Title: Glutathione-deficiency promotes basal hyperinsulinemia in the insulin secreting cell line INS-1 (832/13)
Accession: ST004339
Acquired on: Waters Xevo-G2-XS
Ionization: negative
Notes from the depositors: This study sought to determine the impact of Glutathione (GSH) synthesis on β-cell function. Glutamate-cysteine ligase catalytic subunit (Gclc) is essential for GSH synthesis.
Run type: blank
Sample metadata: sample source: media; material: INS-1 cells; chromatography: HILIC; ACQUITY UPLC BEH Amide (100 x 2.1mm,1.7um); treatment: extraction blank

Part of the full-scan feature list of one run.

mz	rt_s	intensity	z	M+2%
318.202	200	5.0e3	-	-
549.102	201	8.7e3	1	-
275.933	201	4.6e3	-	-
514.284	201	4.9e4	1	7
274.879	201	1.1e4	-	-
256.093	201	8.9e3	-	-
233.923	201	6.5e3	-	-
158.081	201	3.7e3	-	-
233.103	202	8.0e3	-	-
234.923	202	7.0e3	-	-
131.888	202	6.4e3	-	-
370.868	202	4.1e3	-	-
396.864	202	4.0e3	-	-
316.924	202	3.9e3	-	-
553.122	202	3.0e4	1	32
132.884	202	2.8e4	-	-
349.146	202	4.2e3	-	-
182.989	202	8.6e3	-	-
334.939	202	4.2e3	-	-
448.520	203	4.7e4	1	-
172.097	203	3.0e4	1	-
448.692	203	1.0e4	1	-
130.086	203	8.3e3	-	-
217.061	203	6.3e3	-	-
314.101	203	1.3e4	1	-
300.068	203	4.3e3	-	-
699.495	203	4.0e3	1	-
238.186	204	2.1e4	-	-
471.141	204	5.7e3	-	-
172.956	204	2.3e4	-	-
466.144	204	4.7e3	-	-
235.146	204	4.0e4	1	-
442.140	204	1.2e4	1	-
365.162	204	1.0e4	1	-
316.890	205	4.0e3	-	-
308.200	205	2.9e4	-	-
307.197	205	2.0e4	-	-
189.052	205	1.4e4	-	-
453.190	205	8.7e3	1	-
306.193	205	7.0e3	-	-
310.910	205	6.8e3	-	-
154.946	205	2.5e4	-	-
257.145	205	9.1e3	-	-
359.170	205	7.0e3	-	-
205.028	205	5.4e3	-	-
261.074	205	4.2e3	-	-
313.115	205	3.6e3	-	-
313.236	205	9.2e3	-	-
410.184	205	8.3e3	-	-
381.241	205	5.6e3	-	-
382.248	205	5.6e3	-	-
360.271	205	4.6e3	-	-
176.040	205	4.3e3	-	-
314.240	206	1.5e4	-	-
166.017	206	1.2e4	-	-
278.162	206	1.2e4	-	-
456.206	206	1.0e4	-	-
328.256	206	5.4e3	-	-
432.077	206	5.2e3	-	-
355.240	206	4.5e3	-	-
351.232	206	4.5e3	-	-
356.240	206	4.3e3	-	-
339.205	206	4.0e3	-	-
350.226	206	3.9e3	-	-
204.077	206	3.7e3	-	-
401.250	206	3.7e3	-	-
152.001	206	3.6e4	-	-
224.168	206	3.5e4	-	-
167.082	206	2.8e4	-	-
309.100	206	2.7e4	-	-
221.128	206	1.9e4	-	-
292.178	206	1.4e4	-	-
286.137	206	1.2e4	-	-
237.090	206	1.1e4	-	-
345.253	206	8.6e3	-	-
277.158	206	7.9e3	-	-
343.212	206	7.4e3	-	-
124.991	206	7.3e3	-	-
223.167	206	7.1e3	-	-
344.250	206	6.7e3	-	-
310.097	206	6.0e3	-	-
266.054	206	5.8e3	-	-
116.070	206	5.5e3	-	-
210.089	206	5.3e3	-	-
267.090	206	5.2e3	-	-
198.075	206	5.2e3	-	-
233.056	206	5.2e3	-	-
291.173	206	4.9e3	-	-
459.272	206	4.3e3	-	-
402.301	206	4.1e3	-	-
148.040	206	4.1e3	-	-
293.180	206	2.2e4	-	-
137.986	206	1.5e4	-	-
227.069	206	3.9e3	-	-
403.306	206	3.8e3	-	-
222.990	207	2.4e4	-	-
302.929	207	1.4e4	-	-
199.952	207	1.3e4	-	-
282.956	207	1.1e4	1	-
299.971	207	7.2e3	-	-
399.103	207	5.9e3	-	-
281.147	207	5.1e3	-	-
444.137	207	5.0e3	-	-
542.175	207	4.5e3	1	-
227.066	207	4.3e3	-	-
513.176	207	4.2e3	1	46
371.103	207	3.9e4	1	37
260.919	207	3.2e4	-	-
300.968	207	3.0e4	-	-
275.933	207	1.3e4	-	-
404.940	207	1.1e4	1	-
540.176	207	9.5e3	-	-
362.894	207	6.4e3	1	34
311.168	207	6.2e3	-	-
501.200	207	5.5e3	-	-
403.947	207	5.3e3	-	-
330.917	207	4.7e4	1	43
214.913	207	3.3e4	-	-
380.905	207	2.9e4	1	15
379.907	207	1.3e4	-	-
311.910	207	1.3e4	-	-
329.922	207	1.0e4	-	-
277.929	207	1.0e4	-	-
278.975	207	9.7e3	-	-
252.940	207	8.5e3	-	-
403.942	207	5.7e3	-	-
315.904	207	4.1e3	-	-
314.905	208	2.5e4	-	-
313.907	208	1.4e4	-	-
256.962	208	1.3e4	-	-
360.935	208	1.0e4	-	-
318.887	208	8.2e3	-	-
503.199	208	5.0e3	1	-
484.880	208	3.9e3	-	-
405.936	208	3.8e3	-	-
216.910	208	3.7e3	-	-
253.067	208	9.3e3	-	-
268.900	208	7.9e3	-	-
196.993	208	7.8e3	-	-
215.910	208	3.8e3	-	-
292.890	208	1.0e4	-	-
328.958	208	4.1e3	-	-
234.923	209	1.2e4	1	-
440.871	209	1.1e4	1	24
250.980	209	9.7e3	-	-
233.923	209	9.5e3	-	-
335.901	209	5.9e3	-	-
439.873	209	5.4e3	-	-
338.895	209	4.9e3	-	-
219.045	209	4.2e4	1	-
337.897	209	5.8e3	-	-
210.930	209	1.7e4	1	-
166.834	209	1.1e4	-	-
311.102	209	6.2e3	-	-
300.066	209	5.1e3	-	-
192.040	209	3.9e3	-	-
161.841	210	2.1e4	-	-
396.863	210	8.3e3	1	-
194.905	210	7.7e3	-	-
344.973	210	4.4e3	-	-
307.014	210	4.3e3	-	-
342.976	210	4.1e3	-	-
336.898	210	2.5e4	-	-
164.837	210	2.4e4	-	-
163.838	210	7.6e3	-	-
222.345	210	1.8e4	-	-
178.085	210	1.8e4	1	-
299.221	210	4.6e3	-	-
107.049	210	4.1e3	-	-
163.040	210	3.7e3	-	-
208.933	210	3.8e4	-	-
286.910	210	1.9e4	1	47
267.063	210	5.9e3	-	-
423.283	210	4.1e3	-	-
178.855	210	3.7e3	-	-
292.178	211	8.0e3	-	-
295.105	211	1.0e4	-	-
328.160	211	9.8e3	-	-
236.054	211	9.0e3	-	-
314.083	211	8.9e3	-	-
192.066	211	5.4e3	-	-
180.857	211	5.3e3	-	-
330.168	211	3.1e4	-	-
281.151	211	5.5e3	-	-
162.839	212	2.7e4	-	-
446.257	212	3.8e3	-	-
270.164	212	3.7e3	-	-
157.906	212	1.2e4	-	-
155.057	212	4.0e3	-	-
207.161	212	4.5e4	-	-
206.158	212	2.1e4	-	-
252.442	212	1.7e4	-	-
155.911	212	1.4e4	-	-
325.192	212	1.3e4	-	-
253.155	212	8.9e3	-	-
277.118	212	5.3e3	-	-
278.975	212	4.9e3	-	-
254.160	212	4.7e3	-	-
348.072	213	3.7e3	1	-
248.970	214	1.8e4	-	-
134.893	214	2.5e4	1	35
276.978	214	1.1e4	-	-
119.035	214	7.8e3	-	-
148.014	214	6.3e3	-	-
182.928	214	4.7e3	-	-
236.800	214	3.7e3	-	-
134.046	214	1.0e4	1	-
118.039	214	6.1e3	-	-
278.162	214	5.4e3	-	-
234.801	214	3.8e3	-	-
190.285	215	2.1e4	-	-
227.066	215	6.4e3	1	-
265.036	215	4.9e3	-	-
526.161	216	5.9e3	1	-
412.306	216	5.0e3	1	-
205.098	216	1.7e4	-	-
186.044	217	3.2e4	-	-
89.023	217	9.3e3	-	-
189.052	217	7.3e3	-	-
270.976	217	1.1e4	-	-
221.010	217	8.0e3	-	-
209.059	218	5.1e3	-	-
214.071	218	2.0e4	-	-
283.263	218	4.5e3	1	-
182.929	218	3.8e3	-	-
160.840	219	1.8e4	-	-
216.980	219	5.1e3	-	-
159.022	219	4.4e3	-	-
278.972	219	3.7e3	-	-
325.018	220	5.0e3	-	-
201.025	220	4.9e3	-	-
276.978	221	7.5e3	-	-
257.921	221	3.8e3	-	-
210.153	222	4.7e3	-	-
269.108	222	1.8e4	-	-
381.080	222	4.7e3	-	-
283.266	223	4.2e3	1	-
431.227	224	7.7e3	-	-
311.183	224	5.4e3	1	-
195.809	224	1.3e4	-	-
215.069	224	4.7e3	-	-
174.075	225	4.8e4	1	-
142.049	225	4.0e4	1	-
130.086	225	3.6e4	1	-
98.060	225	4.8e3	-	-
197.806	225	1.6e4	-	-
189.040	225	5.5e3	-	-
199.804	226	7.4e3	-	-
201.069	226	2.4e4	1	6
167.081	226	8.8e3	1	-
158.027	226	6.3e3	1	9
436.103	226	5.9e3	1	10
153.102	226	5.5e3	1	-
303.018	226	4.6e3	-	-
178.841	226	3.8e3	-	-
171.113	226	2.6e4	1	-
250.089	227	4.0e3	1	-
144.101	228	4.5e3	-	-
173.092	228	3.8e3	-	-
283.263	228	4.3e3	-	-
258.922	229	7.3e3	-	-
248.973	229	1.8e4	-	-
526.165	230	5.5e3	-	-
235.130	231	6.3e3	-	-
236.133	231	2.9e4	-	-
215.080	232	1.1e4	1	-
156.011	234	5.0e3	-	-
255.821	234	2.2e4	-	-
257.819	234	2.2e4	-	-
221.841	234	1.4e4	-	-
201.024	234	1.0e4	-	-
259.815	234	7.2e3	-	-
184.875	235	3.9e3	-	-
212.338	236	4.4e3	-	-
241.168	236	7.3e3	-	-
240.165	237	3.9e3	-	-
94.979	237	7.5e3	-	-
283.263	237	5.0e3	-	-
126.018	238	1.2e4	1	-
189.070	238	7.9e3	-	-
258.922	238	6.1e3	-	-
325.184	239	1.1e4	1	9
255.232	239	1.0e4	-	-
311.170	239	5.4e3	1	-
222.031	239	3.9e3	-	-
164.919	239	2.6e4	-	-
351.133	239	2.0e4	1	-
283.029	239	1.2e4	1	-
232.057	239	5.1e3	1	-
319.006	239	4.7e3	1	-
550.148	239	4.1e3	1	49
173.101	239	4.0e4	-	-
103.054	239	2.0e4	1	-
172.097	239	1.7e4	-	-
246.074	239	1.1e4	1	-
121.028	239	7.0e3	1	-
399.109	239	4.9e3	-	-
445.090	239	4.8e3	-	-
171.094	239	3.8e3	-	-
371.103	239	2.3e4	1	40
217.028	239	1.1e4	1	-
469.143	239	1.0e4	1	37
442.141	239	9.5e3	1	-
267.067	240	1.0e4	-	-
261.041	240	9.3e3	-	-
540.177	240	8.1e3	1	39
425.122	240	6.2e3	-	-
260.073	240	5.3e3	-	-
144.029	240	5.3e3	-	-
431.148	240	4.0e3	-	-
496.159	240	3.8e3	-	-
390.142	240	9.9e3	-	-
380.117	240	3.7e3	1	35
203.341	241	2.9e4	-	-
142.065	241	2.7e4	1	-
159.092	241	1.3e4	1	-
332.078	241	8.3e3	1	-
237.090	241	5.7e3	-	-
229.007	241	4.9e3	-	-
361.006	241	4.6e3	-	-
285.085	241	4.3e3	-	-
429.154	241	8.0e3	1	-
366.108	242	2.4e4	-	-
131.990	242	3.9e3	-	-
356.158	244	6.4e3	-	-
399.104	244	3.9e3	-	-
134.864	244	5.6e3	-	-
249.135	245	2.5e4	1	-
317.148	245	1.3e4	1	-
283.029	245	8.9e3	-	-
221.141	245	6.1e3	-	-
304.141	245	5.5e3	-	-
377.121	245	4.2e3	1	56
444.140	245	3.7e3	-	-
305.146	245	8.3e3	-	-
414.245	245	7.9e3	1	20
132.867	245	7.1e3	-	-
343.171	245	7.1e3	-	-
448.192	245	5.8e3	-	-
299.137	245	5.5e3	-	-
130.843	245	3.8e4	-	-
135.103	245	1.4e4	-	-
179.054	245	1.3e4	-	-
188.045	245	5.3e3	1	-
197.807	245	3.9e3	-	-
161.841	245	3.9e3	-	-
195.135	246	5.2e3	-	-
248.970	246	1.5e4	-	-
169.097	247	2.0e4	1	-
252.072	247	7.3e3	-	-
253.067	247	3.8e3	-	-
210.154	247	8.3e3	-	-
309.030	247	4.3e3	-	-
336.048	247	3.7e3	-	-
311.180	247	9.6e3	-	-
209.150	247	3.8e3	-	-
310.181	248	7.2e3	-	-
357.064	248	6.2e3	-	-
255.235	249	9.4e3	-	-
157.097	249	6.8e3	1	-
226.150	250	4.9e3	-	-
134.046	250	3.7e3	-	-
431.229	251	6.4e3	-	-
128.034	252	9.4e3	1	-
116.071	252	7.5e3	1	-
283.263	252	4.4e3	-	-
208.934	252	4.3e3	1	49
221.092	254	7.7e3	-	-
164.835	254	5.1e3	-	-
160.841	255	1.7e4	-	-
162.838	255	1.5e4	-	-
226.147	255	8.9e3	-	-
311.173	255	4.3e3	1	-
225.144	255	4.2e3	-	-
359.151	255	3.8e3	-	-
260.076	255	5.0e3	-	-
130.843	255	3.4e4	-	-
272.099	255	8.8e3	1	17
135.103	255	8.7e3	-	-
188.047	255	7.6e3	-	-
319.128	255	4.7e3	-	-
448.194	255	4.6e3	-	-
258.082	255	3.7e3	-	-
343.172	256	1.5e4	1	18
414.245	256	1.2e4	1	19
172.956	256	9.0e3	-	-
188.044	256	8.6e3	1	-
154.946	256	5.9e3	-	-
329.156	256	5.0e3	1	19
196.994	256	3.9e3	-	-
136.107	256	2.7e4	-	-
184.071	256	4.1e3	-	-
338.078	256	4.1e3	-	-
132.090	256	1.4e4	1	-
204.019	256	1.8e4	-	-
231.038	256	1.3e4	-	-
206.017	256	7.8e3	-	-
186.053	257	4.8e3	-	-
333.122	257	2.0e4	1	11
198.074	257	1.1e4	1	-
